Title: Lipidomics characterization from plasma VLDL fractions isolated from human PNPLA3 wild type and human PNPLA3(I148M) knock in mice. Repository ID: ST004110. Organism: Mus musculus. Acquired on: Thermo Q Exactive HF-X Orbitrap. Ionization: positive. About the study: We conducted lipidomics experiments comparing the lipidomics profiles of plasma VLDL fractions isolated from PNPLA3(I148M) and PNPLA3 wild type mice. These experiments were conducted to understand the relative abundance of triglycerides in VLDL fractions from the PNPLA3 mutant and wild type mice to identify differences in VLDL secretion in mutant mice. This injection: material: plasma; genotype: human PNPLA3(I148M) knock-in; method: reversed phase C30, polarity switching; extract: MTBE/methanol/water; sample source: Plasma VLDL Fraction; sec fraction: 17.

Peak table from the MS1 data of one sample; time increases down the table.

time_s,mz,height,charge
736,240.108,1.3e5,-
736,220.935,1.3e5,-
736,309.131,1.3e5,-
736,595.523,1.1e5,-
737,753.720,4.7e5,1
737,409.313,4.4e5,-
737,353.154,3.7e5,-
737,265.091,2.9e5,-
737,720.637,2.3e5,-
737,381.150,2.3e5,-
737,323.145,2.3e5,-
737,682.582,2.1e5,-
737,283.224,2.0e5,-
737,212.159,1.9e5,-
737,311.144,1.8e5,-
737,248.124,1.6e5,-
737,756.681,1.6e5,-
737,392.288,1.5e5,-
737,311.256,1.4e5,-
737,409.255,1.3e5,-
738,254.161,1.8e5,-
738,875.757,1.7e5,-
738,239.104,1.5e5,-
738,258.156,1.4e5,-
738,282.192,1.1e5,-
738,814.715,3.1e5,-
738,223.070,2.3e5,-
738,275.277,1.6e5,-
738,455.377,1.6e5,-
738,367.171,1.4e5,-
738,337.198,1.1e5,-
739,709.692,4.4e5,-
739,339.345,3.3e5,-
739,304.249,2.6e5,-
739,224.934,2.5e5,-
739,736.635,2.3e5,-
739,517.257,2.1e5,-
739,381.340,1.6e5,-
739,302.305,1.5e5,-
739,437.193,1.5e5,-
739,762.692,1.3e5,-
739,249.146,1.2e5,-
740,749.725,2.0e5,-
740,665.603,1.8e5,-
740,266.148,1.7e5,-
740,293.270,1.6e5,-
740,313.117,1.4e5,-
741,346.333,2.8e5,-
741,725.688,2.7e5,-
741,751.633,2.5e5,-
741,374.303,2.4e5,-
741,726.611,2.1e5,-
741,717.614,1.8e5,-
741,785.688,1.7e5,-
741,266.173,1.6e5,-
741,204.160,1.4e5,-
741,338.217,1.3e5,-
741,335.255,1.1e5,-
742,769.692,4.4e5,-
742,786.526,2.8e5,-
742,213.110,2.5e5,-
742,741.554,2.0e5,-
742,229.166,1.8e5,-
742,279.157,1.3e5,-
742,241.070,1.2e5,-
742,765.719,1.1e5,-
743,732.551,3.2e5,-
743,786.683,2.7e5,-
743,679.636,1.5e5,-
743,295.249,1.1e5,-
744,228.117,1.2e5,-
745,420.332,1.4e5,-
745,610.185,2.6e5,-
745,733.556,1.9e5,-
745,290.234,1.5e5,-
745,226.012,1.4e5,-
745,340.332,1.0e5,-
745,211.169,1.0e5,-
747,611.186,1.7e5,-
747,739.596,3.4e5,1
748,764.521,3.5e5,1
748,425.287,1.7e5,-
748,790.589,1.5e5,-
748,240.153,1.4e5,-
748,280.097,1.4e5,-
750,253.177,1.1e5,-
751,297.203,1.5e5,-
751,496.385,1.3e5,-
751,295.213,1.1e5,-
751,605.599,1.0e5,-
752,289.162,1.5e5,-
752,233.154,1.4e5,-
752,392.288,1.2e5,-
752,212.176,1.0e5,-
753,356.909,1.2e5,-
753,476.307,1.2e5,-
753,209.165,1.1e5,-
754,269.172,2.4e5,-
754,308.243,1.4e5,-
754,333.240,1.3e5,-
754,219.086,1.0e5,-
755,804.552,2.9e5,1
755,267.193,1.1e5,-
756,231.159,1.2e5,-
759,226.099,1.3e5,-
759,309.167,1.3e5,-
759,294.939,1.1e5,-
759,335.255,1.0e5,-
760,344.047,1.7e5,-
760,266.139,1.0e5,-
761,280.097,1.2e5,-
761,327.202,1.1e5,-
762,533.541,1.8e5,-
762,330.031,1.7e5,-
762,240.190,1.2e5,-
763,652.571,1.4e5,-
763,311.256,1.3e5,-
763,577.513,1.1e5,-
764,219.145,2.0e5,-
764,210.160,1.6e5,-
764,229.105,1.3e5,-
764,591.565,1.2e5,-
764,214.050,1.1e5,-
765,215.079,2.2e5,-
765,202.138,1.6e5,-
765,369.298,1.5e5,-
765,385.293,1.4e5,-
765,408.332,1.2e5,-
765,343.224,1.2e5,-
765,859.761,1.0e5,-
765,240.171,1.0e5,-
766,651.567,2.5e5,-
766,267.193,1.4e5,-
766,285.298,1.4e5,-
766,258.156,1.3e5,-
766,338.218,1.3e5,-
766,786.685,1.3e5,-
766,305.029,1.3e5,-
766,405.126,1.2e5,-
766,333.240,1.1e5,-
766,478.482,1.1e5,-
767,453.325,1.6e5,-
767,256.191,1.2e5,-
767,208.133,1.0e5,-
768,213.171,1.3e5,-
768,235.192,1.2e5,-
768,759.675,1.1e5,-
769,265.239,1.5e5,-
769,245.172,1.5e5,-
769,331.032,1.4e5,-
769,679.635,1.2e5,-
769,307.249,1.2e5,-
769,506.513,1.1e5,-
770,392.288,1.4e5,-
770,665.601,1.3e5,-
770,629.503,1.1e5,-
770,271.176,1.0e5,-
770,421.352,1.2e5,-
770,337.198,1.1e5,-
771,226.952,2.1e5,-
771,487.361,1.4e5,-
771,227.101,1.3e5,-
771,249.146,1.1e5,-
771,277.202,1.1e5,-
772,740.523,1.4e5,-
772,645.498,1.2e5,-
773,833.570,2.9e5,1
773,699.640,1.7e5,-
773,225.196,1.2e5,-
774,777.552,1.8e5,-
774,793.546,1.6e5,-
774,820.558,1.4e5,-
774,224.150,1.3e5,-
774,455.378,1.3e5,-
774,215.176,1.2e5,-
774,331.209,1.1e5,-
774,429.319,1.1e5,-
775,328.284,1.1e5,-
775,542.427,1.1e5,-
776,259.140,2.0e5,-
776,240.181,1.4e5,-
776,311.256,1.2e5,-
777,792.543,3.2e5,-
777,323.219,1.4e5,-
778,708.512,4.6e5,1
778,837.592,4.7e5,1
778,776.547,3.6e5,-
778,722.528,2.5e5,-
778,766.539,1.5e5,-
778,765.540,1.4e5,-
778,700.640,1.4e5,-
779,736.507,4.2e5,1
779,701.411,2.7e5,1
779,350.298,1.7e5,-
779,309.228,1.5e5,-
779,475.462,1.5e5,-
779,778.555,1.4e5,-
779,750.526,1.4e5,-
779,313.162,1.3e5,-
779,207.085,1.3e5,-
779,734.510,1.2e5,-
779,321.264,1.1e5,-
779,251.223,1.0e5,-
780,687.443,3.5e5,-
780,819.554,2.1e5,-
780,392.288,1.3e5,-
781,281.172,1.4e5,-
781,506.513,1.1e5,-
783,341.266,2.5e5,-
783,227.187,2.4e5,-
783,457.277,2.0e5,-
783,653.570,1.9e5,-
783,287.146,1.4e5,-
783,215.220,1.1e5,-
783,364.305,1.1e5,-
784,212.159,2.1e5,-
784,294.228,1.2e5,-
784,270.156,1.1e5,-
785,302.234,1.2e5,-
786,749.524,3.6e5,-
786,721.508,3.6e5,-
786,638.608,2.4e5,-
786,325.198,2.1e5,-
786,221.176,1.6e5,-
786,280.097,1.4e5,-
786,307.249,1.3e5,-
786,249.171,1.3e5,-
787,415.212,1.8e5,-
787,269.161,1.7e5,-
787,353.193,1.4e5,-
787,717.614,1.1e5,-
787,733.507,2.6e5,-
787,224.928,2.3e5,-
787,237.134,1.8e5,-
787,265.166,1.7e5,-
787,814.717,1.5e5,-
788,759.673,3.6e5,-
788,753.981,3.1e5,-
788,466.405,3.1e5,-
788,684.613,3.0e5,-
788,785.686,2.7e5,-
788,201.160,2.0e5,-
788,313.117,1.7e5,-
788,210.179,1.7e5,-
788,309.131,1.5e5,-
788,381.150,1.4e5,-
788,266.173,1.4e5,-
788,266.148,1.3e5,-
789,739.574,3.5e5,-
789,810.600,2.4e5,-
790,791.569,4.5e5,-
790,753.238,3.8e5,1
790,1152.402,3.5e5,-
790,1140.906,3.4e5,2
790,327.178,2.3e5,-
790,301.489,1.8e5,-
790,261.196,1.4e5,-
791,797.650,3.6e5,-
791,911.571,3.4e5,-
791,585.477,2.6e5,-
791,754.008,2.6e5,-
791,745.694,2.5e5,-
791,875.758,2.2e5,-
791,267.157,2.2e5,-
791,454.313,1.7e5,-
792,224.932,4.0e5,-
792,761.686,3.3e5,-
792,708.495,3.1e5,-
792,859.761,2.3e5,-
792,1021.852,2.1e5,-
792,753.465,2.1e5,-
792,244.141,1.9e5,-
792,512.301,1.7e5,-
792,323.146,1.4e5,-
793,223.070,2.8e5,-
793,265.091,2.2e5,-
793,367.171,1.6e5,-
794,743.678,2.3e5,-
794,408.332,1.5e5,-
795,725.689,3.1e5,-
795,224.929,2.7e5,-
795,744.674,2.6e5,-
795,601.472,1.9e5,-
795,201.160,1.8e5,-
795,338.217,1.3e5,-
795,786.684,3.8e5,-
795,760.668,3.8e5,-
795,306.031,2.0e5,-
795,727.465,1.9e5,-
795,246.243,1.8e5,-
795,315.123,1.8e5,-
795,409.255,1.7e5,-
795,207.149,1.4e5,-
795,309.131,1.3e5,-
795,214.180,1.1e5,-
796,713.656,3.2e5,-
796,749.525,2.1e5,-
796,392.288,1.3e5,-
796,245.136,1.3e5,-
796,709.692,1.2e5,-
797,321.240,1.0e5,-
798,735.638,2.5e5,1
798,333.153,1.4e5,-
798,255.145,1.2e5,-
798,294.228,1.1e5,-
799,293.270,1.7e5,-
799,331.209,1.5e5,-
799,216.146,1.4e5,-
799,637.625,1.3e5,-
799,475.463,1.2e5,-
799,302.234,1.2e5,-
799,305.029,1.0e5,-
800,595.524,1.7e5,-
800,203.150,1.5e5,-
800,542.427,1.4e5,-
800,240.181,1.4e5,-
800,430.364,1.3e5,-
800,413.324,1.1e5,-
802,659.605,1.9e5,-
803,329.029,1.4e5,-
803,267.193,1.1e5,-
804,682.541,3.7e5,1
804,307.249,1.2e5,-
804,409.372,1.1e5,-
804,208.133,1.1e5,-
805,414.270,1.1e5,-
805,205.075,1.1e5,-
805,229.105,1.0e5,-
806,338.108,1.9e5,-
806,309.167,1.0e5,-
807,226.012,1.4e5,-
807,266.223,1.3e5,-
807,797.589,1.3e5,-
807,429.319,1.3e5,-
807,706.594,1.3e5,-
807,240.190,1.2e5,-
807,215.176,1.1e5,-
807,201.123,1.1e5,-
807,307.032,1.0e5,-
808,229.191,1.0e5,-
809,512.301,1.2e5,-
809,271.188,1.0e5,-
810,733.549,2.3e5,-
810,796.586,2.2e5,-
810,568.567,1.1e5,-
810,225.161,1.1e5,-
811,759.674,1.3e5,-
811,578.571,1.1e5,-
812,710.561,2.3e5,-
812,653.570,1.4e5,-
813,311.256,1.1e5,-
813,814.715,1.0e5,-
814,214.180,1.2e5,-
814,238.166,1.0e5,-
814,225.196,1.0e5,-
814,264.181,1.0e5,-
814,665.601,1.3e5,-
814,591.565,1.2e5,-
814,343.224,1.1e5,-
814,293.197,1.1e5,-
814,266.138,1.1e5,-
815,780.635,3.5e5,-
815,266.148,1.3e5,-
815,283.213,1.3e5,-
815,226.099,1.3e5,-
816,344.047,1.5e5,-
816,251.125,1.5e5,-
816,235.192,1.1e5,-
816,208.133,1.0e5,-
817,341.230,1.1e5,-
817,645.498,1.1e5,-
817,211.144,1.0e5,-
818,258.156,1.4e5,-
818,240.181,1.2e5,-
818,747.567,1.1e5,-
819,781.639,1.6e5,-
819,364.306,1.1e5,-
819,245.136,1.1e5,-
820,240.153,1.3e5,-
820,227.212,1.1e5,-
821,235.118,1.1e5,-
822,307.249,1.1e5,-
822,536.613,4.3e5,1
822,772.586,3.6e5,1
822,330.031,1.5e5,-
822,295.224,1.4e5,-
822,218.108,1.1e5,-
822,335.255,1.0e5,-
823,356.909,1.3e5,-
823,339.214,1.2e5,-
824,768.591,2.4e5,1
824,794.607,1.4e5,-
824,323.146,1.2e5,-
825,731.688,1.8e5,-
825,294.939,1.5e5,-
825,478.482,1.0e5,-
825,211.144,1.0e5,-
826,241.070,1.3e5,-
826,704.522,1.3e5,-
826,302.305,1.3e5,-
